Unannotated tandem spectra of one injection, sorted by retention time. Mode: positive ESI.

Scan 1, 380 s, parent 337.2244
(109.074 525); (152.114 656); (153.127 485); (172.948 495); (187.100 485); (191.172 505); (212.156 495); (213.035 525); (214.964 515); (241.232 576); (247.066 616); (247.108 515); (274.977 1000); (277.114 525); (292.980 899); (301.216 586); (335.181 616); (335.213 919)

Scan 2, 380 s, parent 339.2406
(50.942 230); (149.066 282); (157.052 217); (167.106 300); (177.060 256); (189.086 217); (195.133 378); (196.143 335); (227.110 226); (229.078 243); (253.175 861); (254.182 339); (274.952 230); (275.002 248); (291.253 222); (301.236 226); (307.174 239); (337.234 1000)

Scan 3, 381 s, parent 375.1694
(112.988 75); (196.084 111); (209.104 125); (210.095 82); (211.099 455); (223.098 293); (224.107 1000); (225.115 119); (293.209 295); (294.208 76); (295.206 102); (299.162 76); (320.127 173); (327.161 231); (330.164 81); (331.154 79); (358.159 331); (359.153 152)

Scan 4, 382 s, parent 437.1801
(119.055 556); (136.086 722); (136.918 578); (140.959 622); (175.005 578); (180.987 678); (207.094 589); (221.082 578); (265.918 578); (268.779 556); (295.117 556); (299.093 1000); (300.147 589); (309.094 556); (326.110 556); (338.087 556); (380.807 645); (392.124 645)

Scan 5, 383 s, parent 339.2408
(98.977 577); (105.068 588); (119.058 1000); (120.094 526); (128.994 526); (132.981 526); (143.084 536); (143.121 557); (196.954 536); (224.019 546); (247.204 526); (254.131 577); (255.134 959); (256.962 866); (257.113 897); (274.967 557); (278.138 577); (337.180 917)

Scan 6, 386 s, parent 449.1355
(129.069 65); (131.071 53); (159.088 71); (163.015 71); (166.105 52); (175.015 172); (227.047 70); (245.111 53); (260.997 122); (307.017 83); (337.025 1000); (338.024 156); (339.034 66); (356.110 58); (393.088 547); (394.090 67); (409.174 72); (411.096 74)

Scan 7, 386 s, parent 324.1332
(107.087 45); (115.038 418); (123.116 506); (124.123 88); (145.078 42); (155.032 1000); (156.035 74); (173.112 45); (183.105 42); (203.082 49); (236.106 50); (244.057 46); (255.158 45); (277.141 543); (278.142 118); (279.122 196); (280.129 53); (322.215 61)

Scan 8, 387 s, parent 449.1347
(98.974 68); (147.117 114); (148.120 65); (161.019 82); (162.142 68); (163.018 115); (175.013 109); (202.960 75); (210.099 65); (227.049 70); (255.004 81); (261.000 101); (314.290 65); (325.132 114); (337.026 1000); (393.088 671); (394.089 250); (403.172 69)

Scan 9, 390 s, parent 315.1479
(98.971 1000); (131.082 533); (132.070 543); (144.064 543); (147.051 543); (149.057 576); (151.083 609); (160.054 543); (166.955 565); (174.881 652); (186.114 533); (193.107 543); (195.180 696); (214.978 533); (256.094 543); (256.970 761); (271.168 631); (274.975 587)

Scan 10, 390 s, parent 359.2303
(88.037 877); (139.074 859); (147.983 824); (149.061 807); (149.139 824); (155.063 859); (169.107 930); (179.141 824); (216.880 842); (247.048 947); (247.993 912); (279.845 965); (305.245 842); (316.069 912); (325.202 894); (344.224 842); (350.075 859); (357.261 1000)

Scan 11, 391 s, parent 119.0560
(79.977 80); (92.047 62); (93.055 68); (119.059 1000)

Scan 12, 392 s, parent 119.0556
(72.880 73); (92.044 67); (93.049 64); (98.976 64); (106.036 54); (106.067 67); (107.075 89); (119.059 1000)

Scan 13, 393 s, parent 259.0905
(98.975 167); (104.047 157); (116.019 118); (129.045 1000); (130.040 150); (131.059 608); (144.057 144); (147.055 120); (155.010 100); (156.056 101); (187.073 115); (193.097 106); (197.107 139); (206.151 98); (232.086 514); (236.783 98); (250.996 108); (257.166 96)

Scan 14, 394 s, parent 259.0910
(98.973 109); (102.032 110); (104.048 53); (120.044 87); (129.044 1000); (130.042 122); (131.059 709); (132.065 55); (142.051 41); (147.053 164); (156.055 158); (157.062 189); (205.076 47); (224.791 50); (232.088 502); (233.086 75); (256.253 44)

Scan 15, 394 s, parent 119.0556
(92.049 911); (93.051 1000); (107.070 978); (117.045 534)

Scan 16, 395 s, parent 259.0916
(98.973 76); (102.034 120); (104.048 107); (120.041 52); (129.044 1000); (130.042 111); (131.060 731); (132.063 73); (147.056 143); (148.067 92); (156.053 144); (156.070 53); (157.064 166); (205.075 57); (231.081 131); (232.088 478); (233.092 87); (257.083 53)

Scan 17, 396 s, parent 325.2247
(93.072 577); (104.990 659); (120.094 600); (132.068 730); (139.109 659); (144.967 730); (147.044 647); (161.138 741); (165.924 753); (169.157 989); (175.008 588); (185.108 612); (191.935 683); (199.892 600); (207.140 836); (229.111 612); (258.045 683); (269.172 1000)

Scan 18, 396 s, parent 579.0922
(195.011 96); (229.047 102); (293.930 106); (321.026 98); (323.021 113); (338.318 100); (339.029 1000); (340.033 170); (341.029 474); (341.096 122); (342.038 267); (349.027 559); (350.025 159); (351.026 226); (351.065 107); (380.977 98); (423.129 107); (495.238 94)

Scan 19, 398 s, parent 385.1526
(92.117 150); (111.044 132); (119.048 1000); (120.050 528); (124.115 185); (156.981 127); (163.105 132); (185.060 147); (186.022 167); (229.915 137); (256.967 129); (285.129 132); (292.007 132); (309.990 167); (339.189 129); (347.164 129); (347.205 142); (371.179 145)

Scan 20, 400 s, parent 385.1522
(91.054 166); (105.068 305); (106.077 102); (111.042 173); (119.048 1000); (120.049 234); (121.068 168); (125.014 102); (137.058 98); (161.027 102); (194.043 126); (239.262 113); (257.126 117); (285.082 105); (288.024 111); (297.116 109); (304.961 102); (319.177 105)

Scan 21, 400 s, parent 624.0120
(245.938 17); (267.942 17); (329.967 18); (333.955 19); (351.958 17); (371.971 25); (393.967 21); (413.975 40); (415.967 27); (455.986 35); (457.977 23); (475.995 19); (477.991 61); (540.006 120); (541.015 41); (542.002 21); (558.012 32); (622.029 1000)

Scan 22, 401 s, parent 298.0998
(98.974 656); (114.039 454); (123.077 444); (139.102 454); (139.891 646); (164.120 555); (181.049 606); (181.124 475); (197.881 576); (200.098 515); (206.883 515); (209.019 667); (217.868 515); (219.872 454); (223.056 515); (237.184 454); (255.184 525); (271.102 1000)

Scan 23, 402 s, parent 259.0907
(98.975 1000); (116.986 476); (128.994 452); (129.045 686); (130.039 645); (132.072 815); (132.958 589); (143.062 629); (156.890 952); (158.008 766); (158.998 822); (160.888 452); (173.095 661); (203.181 452); (204.206 468); (223.020 460); (232.089 790); (257.085 444)

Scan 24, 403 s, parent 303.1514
(50.909 263); (84.950 402); (91.050 428); (93.872 284); (99.867 335); (149.896 294); (159.099 247); (164.102 268); (168.077 252); (168.108 273); (170.995 273); (200.988 381); (202.782 263); (248.113 386); (273.112 423); (286.912 258); (287.130 598); (288.139 1000)

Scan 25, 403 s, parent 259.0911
(98.975 1000); (99.978 214); (102.032 222); (103.045 247); (109.097 214); (129.045 782); (131.060 556); (141.098 222); (142.071 230); (145.078 284); (153.055 222); (156.893 362); (187.122 255); (192.914 255); (199.120 296); (232.087 490); (257.112 251); (257.173 230)

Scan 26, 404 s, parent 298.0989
(134.025 452); (156.892 644); (157.014 470); (161.085 470); (180.977 461); (192.950 496); (198.898 470); (198.992 696); (208.994 844); (209.017 548); (248.991 548); (256.968 791); (271.095 765); (281.047 487); (282.057 496); (282.122 478); (283.026 1000); (283.061 478)

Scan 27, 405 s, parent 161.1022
(54.903 59); (82.924 65); (92.051 59); (103.956 49); (112.997 37); (118.047 64); (119.058 151); (131.060 73); (132.068 109); (132.842 47); (133.073 85); (141.122 53); (144.994 73); (145.076 1000); (145.949 67); (146.084 517); (147.090 73); (147.145 36)

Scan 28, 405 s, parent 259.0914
(98.974 813); (117.962 331); (121.024 331); (129.045 1000); (131.059 581); (132.063 388); (140.004 356); (145.074 438); (155.092 319); (158.058 381); (168.054 362); (172.110 356); (174.964 356); (177.015 344); (181.140 388); (206.129 344); (213.160 350); (257.163 638)

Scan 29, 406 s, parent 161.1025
(99.988 66); (104.007 75); (113.073 77); (115.055 62); (119.056 133); (120.072 63); (128.052 76); (131.058 138); (132.069 400); (143.064 62); (144.071 67); (145.076 1000); (145.104 88); (146.082 336); (146.153 44); (147.085 109); (148.102 42)

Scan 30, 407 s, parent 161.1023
(49.912 96); (72.958 72); (74.103 58); (93.038 69); (104.051 72); (116.984 65); (118.054 69); (119.060 388); (120.028 77); (120.085 66); (130.039 69); (131.058 248); (132.069 302); (133.084 77); (145.076 1000); (146.083 448); (147.085 164); (159.089 63)

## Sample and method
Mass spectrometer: impact
Preparation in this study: Sea surface water extracted on C18 or carbon solid phase; aerosol collected as sea spray; injections of 5-20 uL; reversed-phase LC on Bruker maXis Impact QTOF.
Material: sea spray aerosol
Extract: aerosol headspace collection
Method: injection 10 uL
Project: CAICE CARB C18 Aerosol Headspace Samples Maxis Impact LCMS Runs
